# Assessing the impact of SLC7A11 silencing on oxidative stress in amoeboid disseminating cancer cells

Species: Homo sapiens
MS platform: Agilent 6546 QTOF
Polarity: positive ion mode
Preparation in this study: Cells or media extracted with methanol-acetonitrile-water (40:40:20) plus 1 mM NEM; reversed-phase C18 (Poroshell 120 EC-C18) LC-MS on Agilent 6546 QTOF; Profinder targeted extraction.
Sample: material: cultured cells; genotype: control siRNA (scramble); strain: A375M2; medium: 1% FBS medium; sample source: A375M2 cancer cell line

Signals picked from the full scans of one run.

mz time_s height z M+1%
693.475 8 5.4e3 - -
457.289 8 3.8e3 - -
770.844 9 4.1e3 - -
457.311 9 3.3e3 - -
563.372 10 4.3e3 - -
455.274 10 3.8e3 - -
971.689 10 3.3e3 - -
1199.836 11 5.9e3 1 79
554.343 11 5.1e3 - -
355.226 11 4.4e3 - -
273.166 11 4.2e3 - -
257.135 11 3.9e3 - -
441.261 11 3.7e3 - -
311.254 11 3.0e3 - -
1004.237 11 2.9e3 - -
502.379 11 2.6e3 - -
657.364 12 6.1e3 - -
593.456 12 3.3e3 - -
574.459 13 5.9e3 - -
475.324 13 5.3e3 - -
102.127 13 3.3e3 - -
594.829 14 5.5e3 - -
526.841 14 4.1e3 - -
396.883 15 6.7e3 - -
617.328 15 6.1e3 - -
615.356 15 5.7e3 - -
300.335 15 3.9e3 - -
356.371 15 2.9e3 - -
554.594 15 2.7e3 - -
232.889 16 6.2e3 - -
111.009 16 5.6e3 - -
216.912 16 5.4e3 - -
112.006 16 4.8e3 - -
401.165 16 4.7e3 - -
350.210 16 4.7e3 - -
443.336 16 3.8e3 - -
322.345 16 3.7e3 - -
204.887 16 3.6e3 - -
100.956 17 5.7e3 - -
382.821 17 4.4e3 - -
113.946 17 4.1e3 - -
162.982 17 4.0e3 - -
128.962 17 3.0e3 - -
210.887 18 5.9e3 - -
220.882 18 4.9e3 - -
202.899 18 4.2e3 - -
275.866 18 3.8e3 - -
267.877 18 2.9e3 - -
126.967 19 6.2e3 - -
145.909 19 5.2e3 - -
123.091 19 4.0e3 - -
350.840 19 3.2e3 - -
134.951 19 3.1e3 - -
158.883 19 2.5e3 - -
366.843 20 3.3e3 - -
627.648 20 3.0e3 - -
328.269 20 2.9e3 - -
249.156 20 2.8e3 - -
158.900 20 2.6e3 - -
323.918 21 2.6e3 - -
388.836 22 4.9e3 - -
174.195 22 3.7e3 - -
124.964 22 3.1e3 - -
336.816 22 3.1e3 - -
534.761 22 3.0e3 - -
214.252 23 4.1e3 - -
160.923 23 3.8e3 - -
466.774 23 3.5e3 - -
302.862 23 3.1e3 - -
518.790 23 2.8e3 - -
342.835 23 2.7e3 - -
334.846 24 5.6e3 - -
366.854 24 3.5e3 - -
326.867 24 3.2e3 - -
243.897 24 3.0e3 - -
224.885 25 6.8e3 - -
109.942 25 6.7e3 - -
116.088 25 6.0e3 - -
225.902 25 5.5e3 - -
302.891 25 5.4e3 - -
456.822 25 5.0e3 - -
512.778 25 4.0e3 - -
496.802 25 3.1e3 - -
340.846 26 5.9e3 - -
273.954 26 5.2e3 - -
258.881 26 5.1e3 - -
670.735 26 4.2e3 - -
226.896 26 4.0e3 - -
185.892 26 3.9e3 - -
664.717 26 3.8e3 - -
332.856 26 3.5e3 - -
119.927 26 2.7e3 - -
436.825 26 2.6e3 - -
518.798 26 2.6e3 - -
642.737 27 6.3e3 - -
242.916 27 5.0e3 - -
216.897 27 4.5e3 - -
472.791 27 3.2e3 - -
304.873 27 2.7e3 - -
430.828 27 2.7e3 - -
